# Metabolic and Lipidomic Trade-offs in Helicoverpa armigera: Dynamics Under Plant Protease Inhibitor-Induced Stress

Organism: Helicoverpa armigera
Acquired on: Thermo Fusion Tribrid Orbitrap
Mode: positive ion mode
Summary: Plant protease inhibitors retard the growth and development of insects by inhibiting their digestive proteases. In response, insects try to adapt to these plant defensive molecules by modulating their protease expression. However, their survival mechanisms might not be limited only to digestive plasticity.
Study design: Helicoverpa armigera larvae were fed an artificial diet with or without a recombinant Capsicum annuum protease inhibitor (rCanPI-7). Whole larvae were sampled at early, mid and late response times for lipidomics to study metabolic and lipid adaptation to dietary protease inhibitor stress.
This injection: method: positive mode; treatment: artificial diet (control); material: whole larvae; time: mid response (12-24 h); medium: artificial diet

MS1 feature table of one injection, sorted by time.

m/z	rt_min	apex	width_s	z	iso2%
568.383	2.08	4.3e4	11	-	-
293.245	2.12	6.1e5	13	-	-
374.324	2.12	2.3e5	9	1	-
408.247	2.12	9.0e4	7	-	-
373.304	2.12	5.8e4	7	-	-
484.381	2.12	5.4e4	7	-	-
287.220	2.12	5.2e4	20	-	-
329.266	2.15	9.6e5	14	-	-
398.324	2.15	9.5e5	11	-	-
502.313	2.15	8.7e5	9	1	-
347.217	2.15	2.9e5	11	-	-
507.268	2.15	2.0e5	7	-	-
314.340	2.18	7.2e5	11	-	-
354.334	2.18	6.4e5	11	-	-
498.279	2.18	5.9e5	13	-	-
428.371	2.18	5.8e5	9	-	-
325.235	2.18	5.3e5	13	-	-
282.277	2.18	4.6e5	18	-	-
1013.651	2.21	7.0e5	9	-	-
1077.621	2.21	6.6e5	5	1	-
996.606	2.21	2.3e5	7	-	-
1041.125	2.23	6.6e5	31	-	-
539.310	2.26	4.8e5	10	-	-
478.267	2.29	1.0e6	7	-	-
478.307	2.29	8.5e5	12	-	-
599.315	2.29	8.1e5	21	-	-
1041.625	2.29	3.4e5	19	-	-
521.308	2.32	8.2e5	16	-	-
520.399	2.32	5.2e5	14	-	-
1052.155	2.32	5.2e5	12	-	-
1043.624	2.32	4.5e5	15	-	-
778.454	2.32	2.3e5	12	-	-
1016.592	2.32	1.8e5	14	-	-
339.287	2.35	8.3e5	22	1	-
480.305	2.35	5.3e5	14	1	-
520.260	2.35	3.9e5	8	-	-
351.334	2.35	3.7e5	17	-	-
1001.577	2.38	6.1e5	12	1	-
308.292	2.38	3.6e5	12	-	-
570.352	2.38	3.2e5	19	-	-
386.324	2.38	1.5e5	30	-	-
1044.628	2.40	1.9e5	16	-	-
978.558	2.40	1.9e5	28	-	-
1020.101	2.43	2.4e5	24	-	-
836.536	2.43	1.8e5	21	-	-
839.582	2.46	7.7e5	12	1	-
964.577	2.46	7.5e5	17	1	-
966.587	2.46	7.3e5	10	1	23
371.288	2.46	5.9e5	17	1	-
392.277	2.46	5.1e5	14	1	-
391.293	2.46	2.2e5	14	-	-
1006.130	2.46	2.1e5	16	1	-
1006.623	2.49	1.2e6	21	1	31
928.633	2.49	9.1e5	14	1	20
581.306	2.49	6.7e5	26	-	-
817.600	2.49	3.9e5	9	1	-
366.334	2.49	3.4e5	14	-	-
447.259	2.52	6.1e5	19	1	-
426.346	2.52	3.1e5	16	-	-
908.568	2.52	2.0e5	16	1	-
560.290	2.52	2.0e5	28	-	-
409.322	2.52	1.9e5	14	-	-
263.235	2.55	1.7e5	23	-	-
325.235	2.55	1.4e5	18	-	-
802.986	2.58	2.5e5	21	-	-
1027.665	2.58	1.6e5	14	-	-
1035.573	2.58	1.6e5	17	-	-
520.428	2.58	1.4e5	11	-	-
489.300	2.58	1.3e5	16	-	-
293.209	2.58	1.3e5	62	-	-
1040.622	2.61	3.9e5	14	-	-
977.555	2.61	3.8e5	30	-	-
1049.109	2.61	1.9e5	16	-	-
545.327	2.61	1.5e5	23	-	-
999.536	2.61	1.1e5	16	-	-
506.285	2.61	1.1e5	18	-	-
559.295	2.64	1.0e6	27	-	-
1051.616	2.64	4.0e5	11	2	-
330.321	2.64	3.1e5	11	-	-
330.349	2.64	2.0e5	12	-	-
1064.656	2.64	1.4e5	16	-	-
418.386	2.64	1.3e5	11	-	-
675.442	2.64	1.2e5	12	-	-
438.339	2.64	1.2e5	7	-	-
634.448	2.64	1.2e5	16	-	-
1030.590	2.64	1.1e5	12	-	-
1078.625	2.64	8.2e4	7	-	-
546.352	2.67	7.2e5	27	-	-
330.346	2.67	5.7e5	14	-	-
1041.584	2.67	5.4e5	14	1	22
996.600	2.67	1.1e5	9	-	-
330.356	2.67	9.1e4	9	-	-
840.565	2.70	3.9e5	18	1	-
972.596	2.70	1.6e5	25	1	-
1042.085	2.70	1.4e5	11	-	-
1056.620	2.70	8.8e4	11	-	-
318.298	2.70	7.4e4	9	-	-
1000.539	2.70	4.4e4	11	-	-
355.282	2.73	6.8e5	21	1	-
610.305	2.73	5.8e5	20	1	-
522.253	2.73	3.6e5	20	-	-
1028.606	2.73	3.5e5	28	1	-
914.604	2.73	3.2e5	14	1	-
546.276	2.73	1.8e5	25	-	-
330.353	2.73	1.3e5	9	-	-
560.300	2.73	1.3e5	12	-	-
352.316	2.73	1.1e5	11	-	-
561.293	2.73	8.5e4	11	-	-
826.518	2.73	5.6e4	11	-	-
1109.570	2.73	4.8e4	11	-	-
307.225	2.76	2.4e5	21	-	-
547.355	2.76	1.9e5	27	-	-
590.423	2.76	1.6e5	14	-	-
453.267	2.76	1.5e5	28	-	-
816.622	2.76	1.5e5	13	-	-
397.303	2.76	1.4e5	23	-	-
590.241	2.76	1.3e5	20	-	-
678.292	2.76	1.0e5	20	-	-
275.199	2.76	8.6e4	16	-	-
1050.586	2.76	8.4e4	14	-	-
575.394	2.76	6.5e4	9	-	-
394.314	2.76	6.2e4	11	-	-
584.223	2.76	5.9e4	11	-	-
502.277	2.76	5.3e4	11	-	-
395.274	2.79	8.2e5	13	1	-
485.286	2.79	3.8e5	14	1	-
1058.645	2.79	2.1e5	11	1	29
518.337	2.79	1.9e5	23	-	-
568.333	2.79	8.2e4	18	-	-
322.272	2.79	6.9e4	11	-	-
419.285	2.79	4.6e4	13	-	-
365.264	2.79	4.4e4	7	-	-
539.316	2.82	5.2e5	13	1	-
506.417	2.82	4.4e5	13	1	-
411.248	2.82	2.5e5	12	1	-
379.245	2.82	1.5e5	13	-	-
805.509	2.82	1.4e5	9	1	-
530.318	2.82	1.4e5	21	-	-
319.222	2.82	1.4e5	13	-	-
632.451	2.82	1.3e5	11	-	-
316.282	2.82	1.3e5	20	-	-
546.397	2.82	1.1e5	14	-	-
401.227	2.82	1.0e5	9	-	-
396.392	2.82	9.6e4	11	-	-
351.248	2.82	9.3e4	16	-	-
523.242	2.82	6.9e4	7	-	-
508.272	2.82	5.2e4	12	-	-
509.276	2.85	7.4e5	14	1	-
353.264	2.85	5.1e5	9	1	-
531.331	2.85	5.0e5	16	1	-
860.534	2.85	3.2e5	13	1	30
525.250	2.85	1.5e5	14	1	-
555.289	2.85	1.3e5	12	-	-
326.376	2.85	1.2e5	13	-	-
511.325	2.85	8.6e4	11	-	-
417.201	2.85	6.5e4	11	-	-
442.386	2.85	6.0e4	12	-	-
467.298	2.85	5.2e4	25	-	-
279.230	2.88	7.9e5	21	1	-
297.240	2.88	5.1e5	23	1	-
284.329	2.88	4.6e5	16	1	-
341.204	2.88	1.8e5	14	1	-
502.370	2.88	1.1e5	18	-	-
287.220	2.88	7.2e4	32	-	-
409.191	2.88	7.0e4	20	-	-
853.534	2.88	5.6e4	25	-	-
415.423	2.88	5.1e4	9	-	-
328.282	2.90	8.2e5	13	1	-
300.324	2.90	3.5e5	13	1	-
534.352	2.90	2.0e5	13	1	-
272.256	2.90	1.6e5	13	-	-
497.309	2.90	1.4e5	11	-	-
772.596	2.90	9.4e4	13	-	-
261.220	2.90	7.8e4	22	-	-
570.454	2.90	7.6e4	27	-	-
890.604	2.90	6.5e4	16	-	-
307.309	2.90	6.5e4	20	-	-
1026.590	2.90	6.5e4	21	-	-
431.232	2.90	6.3e4	20	-	-
891.607	2.90	6.2e4	14	-	-
202.076	2.90	5.8e4	11	-	-
465.141	2.90	5.7e4	14	-	-
331.282	2.90	4.7e4	18	-	-
477.178	2.90	4.6e4	23	-	-
973.620	2.94	6.7e5	13	1	19
478.326	2.94	6.4e5	16	1	-
836.534	2.94	5.2e5	13	1	-
496.309	2.94	4.9e5	14	1	-
995.601	2.94	3.2e5	13	1	-
374.257	2.94	3.2e5	14	1	-
496.303	2.94	2.6e5	13	1	-
1017.583	2.94	2.3e5	14	-	-
781.638	2.94	2.0e5	13	1	-
499.631	2.94	1.9e5	7	-	-
493.075	2.94	1.9e5	7	-	-
825.664	2.94	1.8e5	11	1	-
926.615	2.94	1.3e5	11	1	-
789.983	2.94	1.2e5	11	2	-
830.526	2.94	1.1e5	9	-	-
1034.645	2.94	8.9e4	16	-	-
937.090	2.94	8.2e4	9	2	-
1105.635	2.94	7.9e4	7	-	-
776.568	2.94	6.7e4	27	-	-
848.594	2.94	6.4e4	13	-	-
303.306	2.94	5.6e4	32	-	-
603.296	2.94	5.2e4	14	-	-
1053.622	2.94	4.5e4	11	-	-
400.376	2.97	1.2e6	22	1	6
1037.648	2.97	9.5e5	11	1	-
765.983	2.97	4.9e5	9	2	-
777.983	2.97	3.6e5	13	2	-
327.335	2.97	3.4e5	16	1	-
497.318	2.97	3.4e5	13	-	-
313.271	2.97	2.4e5	20	1	-
497.360	2.97	1.8e5	16	-	-
982.624	2.97	1.6e5	14	1	-
1004.604	2.97	1.5e5	20	1	-
476.272	2.97	1.4e5	38	-	-
925.092	2.97	1.0e5	9	-	-
926.094	2.97	1.0e5	7	-	-
458.345	2.97	9.9e4	11	-	-
948.596	2.97	8.4e4	16	-	-
1029.621	2.97	7.8e4	9	-	-
281.246	2.97	7.2e4	32	-	-
298.345	2.97	6.0e4	14	-	-
526.428	2.97	5.9e4	23	-	-
456.296	2.97	5.8e4	9	-	-
586.305	3.00	7.6e5	18	1	7
303.215	3.00	3.1e5	16	1	-
496.377	3.00	1.3e5	16	-	-
1081.635	3.00	1.1e5	11	-	-
949.620	3.00	1.1e5	11	-	-
702.532	3.00	7.9e4	20	-	-
716.263	3.00	6.6e4	18	-	-
540.373	3.00	6.4e4	13	-	-
851.680	3.02	2.2e5	11	1	-
654.293	3.02	2.0e5	16	1	-
1018.589	3.02	1.6e5	18	-	-
325.196	3.02	1.4e5	14	-	-
580.289	3.02	1.2e5	13	-	-
356.361	3.02	9.6e4	14	-	-
576.277	3.02	9.5e4	16	-	-
641.494	3.02	9.1e4	13	-	-
722.279	3.02	9.0e4	16	1	-
518.821	3.02	7.9e4	11	-	-
378.332	3.02	6.5e4	11	-	-
648.276	3.02	6.2e4	18	-	-
971.600	3.02	5.3e4	7	-	-
875.680	3.05	7.9e4	7	-	-
414.319	3.05	5.0e4	16	-	-
327.251	3.05	4.7e4	25	-	-
422.408	3.08	8.0e4	13	-	-
688.516	3.08	7.6e4	20	1	-
1002.599	3.08	7.2e4	11	-	-
602.279	3.08	6.7e4	18	-	-
539.238	3.08	6.6e4	11	-	-
437.263	3.08	6.5e4	9	-	-
356.367	3.08	6.2e4	9	-	-
790.267	3.08	5.2e4	7	-	-
353.193	3.08	5.1e4	25	-	-
483.271	3.08	4.8e4	16	-	-
830.549	3.11	3.4e5	45	-	-
924.597	3.11	1.0e5	11	-	-
402.355	3.11	9.8e4	9	-	-
372.345	3.11	9.1e4	23	1	-
489.312	3.11	8.3e4	9	-	-
850.516	3.11	7.8e4	11	1	-
390.355	3.11	5.5e4	13	-	-
370.293	3.11	5.0e4	9	-	-
347.217	3.11	4.9e4	11	-	-
342.261	3.11	4.4e4	11	-	-
419.253	3.11	4.4e4	11	-	-
429.267	3.14	3.5e5	7	1	-
399.269	3.14	2.9e5	7	-	-
523.264	3.14	1.4e5	9	-	-
405.216	3.14	1.4e5	13	-	-
423.259	3.14	1.2e5	7	-	-
399.356	3.14	8.8e4	13	-	-
497.254	3.14	8.6e4	7	-	-
868.525	3.14	8.1e4	23	-	-
1158.125	3.14	5.6e4	9	-	-
903.619	3.14	5.5e4	7	-	-
385.316	3.14	4.7e4	7	-	-
507.269	3.17	5.8e5	13	1	-
523.242	3.17	2.6e5	9	1	-
373.190	3.17	1.6e5	14	1	-
530.344	3.17	1.3e5	9	-	-
401.227	3.17	9.7e4	7	-	-
840.567	3.20	8.4e5	7	1	-
342.371	3.20	7.9e5	13	1	-
846.544	3.20	2.7e5	38	1	-
680.308	3.20	2.5e5	7	-	-
831.552	3.20	2.2e5	34	1	-
621.329	3.20	2.2e5	11	-	-
600.465	3.20	2.1e5	29	-	-
844.529	3.20	1.5e5	36	-	-
612.321	3.23	1.2e6	41	1	-
791.998	3.23	6.8e5	11	2	-
928.630	3.23	6.0e5	9	1	-
1052.671	3.23	5.3e5	9	2	-
1133.665	3.23	4.8e5	7	1	-
839.000	3.23	4.2e5	14	2	-
877.695	3.23	4.1e5	14	1	-
1081.652	3.23	3.7e5	14	-	-
667.510	3.23	2.8e5	18	-	-
1000.637	3.23	2.8e5	11	-	-
1064.667	3.23	2.5e5	7	-	-
606.305	3.23	2.5e5	12	-	-
1100.676	3.23	2.1e5	12	-	-
1021.615	3.23	1.8e5	12	-	-
1044.146	3.23	1.8e5	11	-	-
1096.663	3.23	1.8e5	7	-	-
1099.672	3.23	1.8e5	14	-	-
326.339	3.23	1.3e5	12	-	-
518.827	3.26	4.4e5	11	-	-
328.319	3.26	4.1e5	20	-	-
1100.173	3.26	3.8e5	9	-	-
541.324	3.26	3.7e5	12	2	-
1063.171	3.26	2.4e5	11	2	-
533.335	3.26	1.5e5	7	-	-
997.154	3.26	1.5e5	9	-	-
1123.635	3.26	1.3e5	20	-	-
280.653	3.26	1.0e5	14	-	-
523.331	3.29	9.9e5	16	-	-
1066.181	3.29	8.5e5	12	1	-
344.314	3.29	3.7e5	20	1	-
496.358	3.29	3.5e5	20	-	-
1032.149	3.29	2.5e5	14	2	-
556.438	3.29	2.3e5	27	-	-
1052.639	3.29	2.1e5	12	2	-
522.316	3.32	7.4e5	16	1	-
1044.656	3.32	6.6e5	14	2	-
525.912	3.32	4.5e5	11	-	-
480.326	3.32	3.6e5	12	-	-
999.636	3.32	2.9e5	14	-	-
644.491	3.32	1.4e5	34	-	-
1022.621	3.32	1.3e5	18	-	-
1043.110	3.32	7.4e4	14	-	-
320.285	3.32	7.2e4	20	-	-
975.635	3.35	8.8e5	12	1	-
1055.646	3.35	5.3e5	18	2	-
828.533	3.35	3.4e5	48	1	-
1068.688	3.35	2.7e5	18	-	-
783.983	3.35	2.2e5	11	2	-
512.412	3.35	1.7e5	27	-	-
313.327	3.35	1.1e5	29	-	-
1014.101	3.35	7.8e4	18	-	-
835.992	3.35	7.6e4	9	-	-
522.395	3.38	6.1e5	16	-	-
1024.135	3.38	3.2e5	12	1	-
997.617	3.38	2.8e5	18	1	-
794.974	3.38	2.4e5	16	-	-
480.322	3.38	2.4e5	11	-	-
1034.622	3.38	2.2e5	12	2	-
1082.655	3.38	2.2e5	14	-	-
1031.647	3.38	2.1e5	12	-	-
780.975	3.38	1.7e5	12	-	-
520.302	3.38	1.0e5	23	-	-
1032.119	3.38	9.1e4	9	-	-
1045.615	3.41	8.4e5	18	1	23
293.245	3.41	3.4e5	20	1	-
1042.640	3.41	3.2e5	14	2	-
981.586	3.41	3.1e5	14	-	-
353.350	3.41	2.9e5	18	-	-
1046.116	3.41	2.1e5	9	-	-
1003.567	3.41	1.4e5	12	-	-
1089.640	3.41	1.3e5	9	1	-
1010.623	3.41	1.2e5	7	2	-
791.966	3.41	1.1e5	14	-	-
398.230	3.41	6.0e4	11	-	-
346.329	3.44	2.5e5	30	1	-
358.329	3.44	1.4e5	11	-	-
828.968	3.44	1.4e5	14	2	-
1003.112	3.44	1.1e5	11	-	-
312.324	3.47	4.5e5	30	-	-
844.599	3.47	2.1e5	13	-	-
795.476	3.47	1.8e5	25	-	-
614.327	3.47	8.4e4	23	-	-
444.366	3.50	9.4e5	16	1	-
331.222	3.50	6.9e5	23	1	-
344.350	3.50	2.8e5	16	-	-
870.614	3.50	2.2e5	11	1	-
354.298	3.50	1.2e5	25	-	-
347.196	3.50	9.0e4	23	-	-
448.336	3.50	8.0e4	9	-	-
388.340	3.50	7.2e4	18	-	-
353.266	3.50	6.8e4	23	-	-
852.531	3.50	5.3e4	7	-	-
337.271	3.50	4.8e4	29	-	-
278.218	3.53	2.5e5	18	-	-
912.600	3.53	1.2e5	14	-	-
562.316	3.53	1.0e5	16	-	-
456.377	3.53	8.5e4	20	-	-
1031.697	3.53	6.9e4	23	-	-
310.308	3.53	5.9e4	13	-	-
455.283	3.56	2.1e5	22	-	-
518.831	3.56	2.1e5	23	-	-
843.613	3.56	1.2e5	9	-	-
1011.624	3.56	9.8e4	16	-	-
932.664	3.56	7.3e4	9	-	-
